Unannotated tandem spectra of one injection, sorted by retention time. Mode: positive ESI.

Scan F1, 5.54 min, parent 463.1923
ProductMz RelativeIntensity
99.0793 48
137.0608 55
143.0863 52
149.0243 79
149.0575 54
159.0439 52
197.0550 61
199.0233 54
207.1714 71
209.1154 55
225.0508 52
229.0720 54
233.0735 201
237.0764 84
250.1560 64
252.1296 81
279.0896 52
285.0224 64
301.1093 73
309.1684 57
330.7932 63
338.2150 48
344.1810 70
347.1074 55
347.1511 57
380.7912 51
383.3645 49
384.3016 59
393.0275 58
459.0433 56
460.2412 48
460.3350 52
461.1849 88
461.2376 56
461.2859 96
463.1919 1000

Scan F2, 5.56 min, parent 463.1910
ProductMz RelativeIntensity
125.0941 113
133.1017 40
139.0760 57
151.1044 34
161.1167 43
164.9175 37
188.1475 55
193.1023 42
194.0363 66
221.0631 44
233.0721 42
234.0768 47
247.1614 39
259.0911 56
259.1400 84
283.1627 38
285.1078 53
287.0253 45
305.1651 35
313.1200 52
318.1784 45
319.1717 50
334.1952 59
345.0952 51
347.0729 61
347.1104 340
348.1178 47
373.1543 36
386.9820 52
391.2475 47
401.2036 38
402.2277 43
443.2613 43
461.2441 45
461.2900 42
463.1881 1000

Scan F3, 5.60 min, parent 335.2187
ProductMz RelativeIntensity
78.0398 42
97.9902 51
102.9695 44
105.0350 1000
106.0374 341
106.9810 41
107.0389 42
121.0265 125
121.0975 46
123.0303 43
132.8998 54
149.0598 495
150.0631 414
151.0658 49
163.1155 53
165.0584 70
174.8948 49
185.0902 46
197.0143 46
198.0922 48
202.1133 40
205.0726 45
214.1401 57
215.0459 45
215.1272 41
217.0864 49
225.0595 68
229.0508 44
267.1429 51
271.1248 70
271.1580 57
275.0457 42
276.2086 53
301.8818 53
315.2363 58
335.2180 341

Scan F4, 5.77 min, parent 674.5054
ProductMz RelativeIntensity
105.0310 59
107.0899 66
111.0813 59
133.0837 124
149.0581 107
149.0969 55
163.0762 474
164.0762 82
165.1632 59
175.1333 74
181.1922 82
183.1164 66
207.1205 68
222.1273 66
245.1415 67
253.1662 60
259.1728 61
285.1792 55
297.0155 75
297.1734 76
325.1968 66
331.2198 63
335.2168 64
336.2114 55
337.1018 778
343.1831 59
359.1504 84
363.1180 56
363.2153 73
365.1355 1000
366.1396 126
427.0813 70
443.6853 62
491.2126 68
549.2308 59
671.3282 123

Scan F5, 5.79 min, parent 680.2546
ProductMz RelativeIntensity
337.1044 489
338.1078 88
339.1100 25
365.1352 1000
366.1393 221
367.1405 24

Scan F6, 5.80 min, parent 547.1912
ProductMz RelativeIntensity
233.0739 82
234.0788 57
337.1032 1000
338.1072 238
339.1117 39
545.3466 31

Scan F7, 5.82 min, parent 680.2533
ProductMz RelativeIntensity
337.1031 525
338.1078 92
365.1336 1000
366.1371 202
367.1333 49

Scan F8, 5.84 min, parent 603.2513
ProductMz RelativeIntensity
89.0612 52
91.0527 29
93.0706 27
115.0553 37
133.0981 37
162.0636 33
163.0692 40
176.0804 27
181.0967 32
181.9097 34
193.1247 32
201.0048 29
213.1129 42
215.0161 34
231.0454 51
245.1741 27
253.1382 27
259.0905 30
261.1108 198
262.1089 63
289.0970 31
289.1355 30
291.1516 32
301.1871 30
337.1000 157
338.1049 36
359.2124 31
365.1359 1000
366.1379 220
367.1513 54
401.2032 41
419.1806 34
433.3053 28
443.2560 29
451.2682 28
457.0889 29

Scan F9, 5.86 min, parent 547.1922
ProductMz RelativeIntensity
231.1368 22
233.0779 158
234.0802 25
335.0849 108
336.0887 21
337.1035 1000
338.1058 194
339.1047 49
545.3408 42

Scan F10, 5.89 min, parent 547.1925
ProductMz RelativeIntensity
125.0956 36
171.1001 32
189.1108 70
233.0793 102
245.1343 30
335.0850 37
337.1031 1000
338.1073 132
359.2365 33
369.2252 52
387.2381 44
388.2419 21
529.3223 21
545.3404 33

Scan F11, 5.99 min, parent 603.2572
ProductMz RelativeIntensity
87.0468 57
95.0508 63
151.0743 92
151.1107 103
156.0931 43
162.0631 52
164.9191 44
171.1173 60
185.0719 47
188.1545 49
227.1265 63
235.1011 57
251.1677 40
261.1080 417
264.0760 40
283.1510 38
293.2240 65
327.2133 53
333.0936 45
337.1064 118
363.1495 38
365.0895 78
365.1334 1000
366.1397 394
371.0925 62
373.2072 39
402.2317 35
414.2291 39
454.5138 44
457.2634 38
467.0109 43
481.2009 47
509.1672 35
526.0453 40
532.7818 61
601.3615 36

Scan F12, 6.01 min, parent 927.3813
ProductMz RelativeIntensity
99.0831 85
121.0607 54
155.1059 58
175.0744 57
193.1211 93
211.1507 53
233.1549 60
261.1063 87
282.8340 54
323.2263 55
333.7049 56
335.8689 74
337.1094 78
351.2183 93
365.1344 60
385.1885 55
413.2373 58
478.8348 69
523.3262 69
537.3278 83
545.3403 58
551.2019 64
606.3112 53
614.2906 52
657.7600 72
760.3011 67
821.2710 61
822.9030 64
856.3602 56
867.3606 289
868.3711 138
923.0150 295
923.5178 57
924.0128 128
924.0637 80
927.3781 1000

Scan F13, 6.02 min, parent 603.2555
ProductMz RelativeIntensity
97.1038 49
119.0854 47
123.0807 41
133.0842 55
143.1129 45
145.1000 35
153.0917 38
169.1263 42
175.1127 43
189.1080 93
198.1110 40
217.0441 63
227.1252 116
233.1469 33
261.1078 316
262.1158 77
271.0851 34
288.9173 34
289.1348 35
337.1039 83
349.1896 33
365.1362 1000
365.1924 47
366.1342 282
367.1361 33
369.0944 46
395.2003 43
397.2291 37
403.2378 41
405.1096 37
413.2127 55
413.2563 34
423.2096 70
459.0475 44
459.1777 44
601.3557 59

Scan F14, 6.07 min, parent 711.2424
ProductMz RelativeIntensity
91.0582 38
105.0301 30
117.0986 37
149.0643 59
151.1149 38
178.2254 37
181.0326 33
181.0504 41
190.0956 30
217.0457 271
218.0480 44
243.0946 46
272.1695 30
313.1001 29
314.1158 36
319.1928 28
337.1045 129
348.9875 32
365.0982 299
365.1350 1000
366.1396 382
367.1035 60
367.1325 47
369.0935 149
387.2004 33
395.1608 81
396.1630 35
401.2194 34
437.1902 39
469.2368 28
512.2227 30
534.0327 31
590.4015 29
613.2816 31
677.2915 30
689.2739 31

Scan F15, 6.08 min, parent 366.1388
ProductMz RelativeIntensity
97.9862 63
105.0330 800
105.0698 62
112.0479 64
124.9886 39
131.0875 62
149.0602 1000
150.0615 124
164.0759 62
167.0462 48
167.0839 63
169.1028 49
180.0770 50
181.0552 75
191.0223 45
207.1030 66
211.0612 51
215.0880 68
219.1253 45
225.1572 52
250.0486 45
261.1387 54
281.9646 49
305.1072 65
305.9348 39
313.2016 41
315.0208 52
339.2024 64
361.2575 40

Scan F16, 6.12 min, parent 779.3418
ProductMz RelativeIntensity
106.0729 77
111.0827 93
124.0804 67
129.0684 125
171.1151 69
172.1171 78
173.0924 91
177.1210 75
187.0970 81
193.1252 74
233.0746 77
241.1502 97
245.1300 69
300.1786 72
317.2012 73
322.1770 73
324.1789 70
325.1049 80
337.1010 78
338.0987 171
341.2079 65
364.9590 96
397.1728 69
435.2682 75
437.1922 1000
438.1908 220
439.2054 75
461.2846 100
485.3808 64
547.2712 70
550.2394 79
584.3834 120
643.3055 85
646.9487 89
678.8722 69
680.2324 79

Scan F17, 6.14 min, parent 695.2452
ProductMz RelativeIntensity
217.1231 29
259.0960 22
335.2213 30
337.1045 389
337.2299 25
338.1068 107
365.1373 65
366.1958 20
379.1177 83
381.1303 1000
382.1349 198
383.1392 35
437.1968 23
658.2694 22

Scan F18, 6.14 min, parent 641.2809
ProductMz RelativeIntensity
83.0793 117
105.0341 81
109.1053 177
124.0436 89
143.0818 79
149.0582 101
156.1108 84
175.0783 87
189.1629 87
211.0950 98
227.1304 392
235.1247 82
245.0720 261
263.0764 102
268.1770 95
285.1140 121
295.2286 101
325.1971 365
327.1486 82
329.1255 97
337.1034 425
344.1549 112
415.1641 105
423.1990 86
437.3319 97
453.1772 473
454.1754 129
471.1901 198
472.1897 148
516.7350 91
521.2181 123
581.2502 123
582.2634 126
594.8669 78
606.2263 95
641.2789 1000

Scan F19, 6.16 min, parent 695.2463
ProductMz RelativeIntensity
337.1028 370
338.1053 76
365.1379 24
381.1290 1000
382.1346 199
383.1376 32

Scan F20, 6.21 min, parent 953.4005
ProductMz RelativeIntensity
117.0682 70
184.1198 88
193.1252 71
213.1243 71
267.1290 79
275.1213 73
281.1748 71
303.1526 101
319.3114 77
337.1658 115
381.1296 136
387.2242 93
392.2147 87
422.6774 73
433.2213 83
471.7316 73
472.2058 94
489.7737 89
521.2513 106
526.2984 102
542.2485 85
546.2709 91
557.0278 97
560.1888 90
563.3607 100
573.2273 84
639.3590 125
643.2757 90
665.3176 98
672.0024 106
692.3871 81
693.7230 81
893.3761 211
917.3279 80
949.4568 73
953.3976 1000

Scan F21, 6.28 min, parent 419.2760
ProductMz RelativeIntensity
97.0965 74
97.9907 65
105.0328 436
107.0830 48
117.0690 56
137.0632 47
149.0601 1000
150.0018 63
150.0648 82
152.0228 55
172.9418 79
172.9857 55
179.0097 100
179.0681 50
191.0774 46
195.9894 57
203.1773 54
206.0810 59
208.9530 43
209.0830 58
212.1605 60
217.0172 67
220.0972 52
227.1336 48
234.0790 64
235.0909 50
236.9500 45
243.1397 48
275.1108 48
287.2056 81
312.8570 72
361.1323 62
387.2541 52
401.2796 115
417.2520 49
419.2720 370

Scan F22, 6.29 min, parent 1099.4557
ProductMz RelativeIntensity
129.0538 57
187.1441 39
195.1010 71
234.0788 46
245.1157 48
261.1006 41
265.1393 42
293.1343 38
323.1250 40
335.2286 40
337.1023 219
357.2172 43
381.1309 43
417.2378 59
478.2660 65
496.2906 47
511.2787 40
539.3000 62
565.5931 37
569.2569 93
571.3096 51
575.3259 42
585.2397 38
596.3427 39
598.3053 73
657.3248 55
745.4893 38
750.2410 39
759.1671 49
808.9447 39
836.0078 41
860.3793 47
959.4366 39
1039.4524 104
1096.4900 44
1099.4656 1000

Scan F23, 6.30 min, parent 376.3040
ProductMz RelativeIntensity
85.0657 107
91.0549 56
95.0843 68
105.0338 1000
105.0606 84
121.0290 702
121.1060 67
129.0614 65
135.0797 75
136.9224 71
137.0338 214
141.0889 70
149.0596 477
150.0653 67
163.0740 403
164.9267 113
165.0832 55
172.9417 90
179.0697 161
179.0970 56
184.0897 83
194.0887 86
202.0888 63
215.0317 85
217.1110 67
222.0088 80
233.0836 63
239.1514 62
241.0704 76
252.1154 89
269.2999 58
274.1329 76
276.2603 58
310.2665 144
342.1400 82
357.1768 90

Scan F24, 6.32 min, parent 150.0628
ProductMz RelativeIntensity
77.0380 368
95.0507 88
96.0507 22
105.0329 1000
106.0372 131
107.0376 35
122.0888 37
135.1132 30
136.1089 22
150.0644 22

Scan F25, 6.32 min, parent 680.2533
ProductMz RelativeIntensity
243.0968 23
337.1040 517
338.1058 91
365.1340 1000
366.1356 219
367.1428 41

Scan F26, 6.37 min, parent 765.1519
ProductMz RelativeIntensity
337.1032 46
371.0880 28
389.0949 21
451.0349 384
452.0393 86
453.0370 46
469.0460 1000
470.0499 212
471.0460 65
669.3289 23

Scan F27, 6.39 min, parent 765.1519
ProductMz RelativeIntensity
149.0606 22
337.1025 35
451.0353 358
452.0350 45
453.0379 28
469.0458 1000
470.0471 234
471.0443 89

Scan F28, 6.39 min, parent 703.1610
ProductMz RelativeIntensity
149.0588 58
163.0714 27
215.0242 24
285.0605 40
286.0672 23
334.0940 24
371.0779 39
389.0424 280
389.1906 28
390.0486 96
391.0396 73
407.0556 1000
407.2628 37
408.0607 159
409.0510 306
410.0532 37
425.0681 53

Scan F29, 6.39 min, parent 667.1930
ProductMz RelativeIntensity
337.1032 93
338.1061 24
351.1208 170
351.1818 38
352.1232 49
353.0757 1000
354.0795 163
355.0809 71
355.2188 22
356.0837 23
373.2219 153
391.2365 123
663.4411 21
665.4517 35

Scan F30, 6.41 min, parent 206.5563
ProductMz RelativeIntensity
105.0315 830
107.8657 81
116.9984 80
117.0593 165
137.0377 78
147.9847 199
160.9921 248
162.9885 96
163.0242 86
165.9917 464
179.0014 704
183.9772 135
184.0022 86
185.0131 89
187.1117 89
196.9906 167
197.0124 1000
198.0092 69
199.0451 228
202.0148 229
202.0383 112
203.0204 106

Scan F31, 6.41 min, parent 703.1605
ProductMz RelativeIntensity
149.0600 67
285.0661 31
337.1030 36
389.0436 326
390.0480 48
391.0402 115
407.0554 1000
408.0607 176
409.0541 309
410.0489 46
425.0607 45

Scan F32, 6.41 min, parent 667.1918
ProductMz RelativeIntensity
269.1226 33
334.0934 45
335.1967 29
337.1022 570
338.1073 69
351.1192 267
352.1278 40
352.2234 22
353.0780 1000
353.2156 32
354.0794 137
355.0907 37
356.2902 24
370.2007 35
371.2064 47
372.2143 36
373.1912 20
373.2241 245
374.2238 35
389.0914 22
391.2348 48
391.2759 31
507.1710 28
665.4416 98

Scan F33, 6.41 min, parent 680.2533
ProductMz RelativeIntensity
334.0944 26
337.1035 496
338.1089 80
365.1345 1000
366.1388 223
367.1448 21

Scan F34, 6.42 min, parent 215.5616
ProductMz RelativeIntensity
84.9597 72
105.0341 736
106.0364 165
155.0163 83
157.0118 128
159.0303 59
160.9906 452
165.9947 180
178.9975 278
197.0123 1000
202.0149 252

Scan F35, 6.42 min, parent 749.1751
ProductMz RelativeIntensity
133.0852 83
141.1673 68
147.1260 75
149.0382 52
149.0586 59
177.1096 83
184.0684 69
291.1597 52
311.0735 178
313.0776 70
329.0822 225
330.0909 66
337.1010 157
338.1024 53
350.0428 83
355.1014 446
356.1129 81
357.0964 102
367.1467 57
389.2323 54
411.6552 56
433.0692 70
433.2227 73
433.2695 106
435.0580 877
435.2025 98
435.2682 53
436.0616 438
437.0542 193
451.1106 65
453.0672 1000
454.0728 236
455.0681 347
521.5661 67
551.3272 55
652.3054 58

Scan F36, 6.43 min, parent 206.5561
ProductMz RelativeIntensity
77.0375 72
93.0712 48
105.0331 1000
106.0349 38
106.0687 26
107.0427 46
117.0079 42
123.0758 27
147.9825 28
150.0634 52
160.9906 198
161.0212 25
165.9954 29
179.0013 298
179.9999 26
181.0089 24
182.0369 44
184.0098 44
185.0136 28
188.1419 27
189.9673 26
192.9790 26
197.0109 308
197.1438 27
198.0132 33
198.0630 35
202.0142 149

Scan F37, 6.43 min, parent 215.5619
ProductMz RelativeIntensity
77.0353 112
105.0341 932
106.0333 101
142.0791 60
147.9791 108
148.9933 64
158.0784 62
160.9892 535
165.9892 68
167.0395 101
179.0023 468
179.9969 89
184.0055 73
190.9733 97
197.0108 1000
198.0814 97
202.0139 226
206.0085 100

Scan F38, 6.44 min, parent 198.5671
ProductMz RelativeIntensity
77.0400 271
105.0301 1000
106.0685 252
119.0388 282
137.0459 552
139.0398 257
139.1688 271
145.0154 536
163.0213 734
165.0160 255
181.0378 805
182.0339 320
183.0311 214
196.9990 325

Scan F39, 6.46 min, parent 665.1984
ProductMz RelativeIntensity
149.0598 44
334.0989 40
337.1025 1000
338.1059 178
339.1118 25
351.0812 42
351.1866 24
353.0764 440
354.0846 43
373.2245 27
663.2800 23

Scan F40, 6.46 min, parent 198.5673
ProductMz RelativeIntensity
77.0370 270
97.0184 110
105.0321 1000
105.0665 153
106.0354 167
119.0328 157
121.0998 131
123.0685 124
135.1156 189
139.0412 93
145.0162 219
146.0137 159
163.0249 207
164.0248 131
181.0356 556
182.0376 160
183.0342 136
189.0455 256
197.0130 117
197.0358 124

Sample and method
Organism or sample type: Homo sapiens
Mass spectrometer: maXis
Study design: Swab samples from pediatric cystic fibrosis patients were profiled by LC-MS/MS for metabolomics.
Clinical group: pediatric cystic fibrosis
Method: maXis LC-MS/MS
Dataset: Pediatric CF samples
Tags: Cystic fibrosis, pediatric
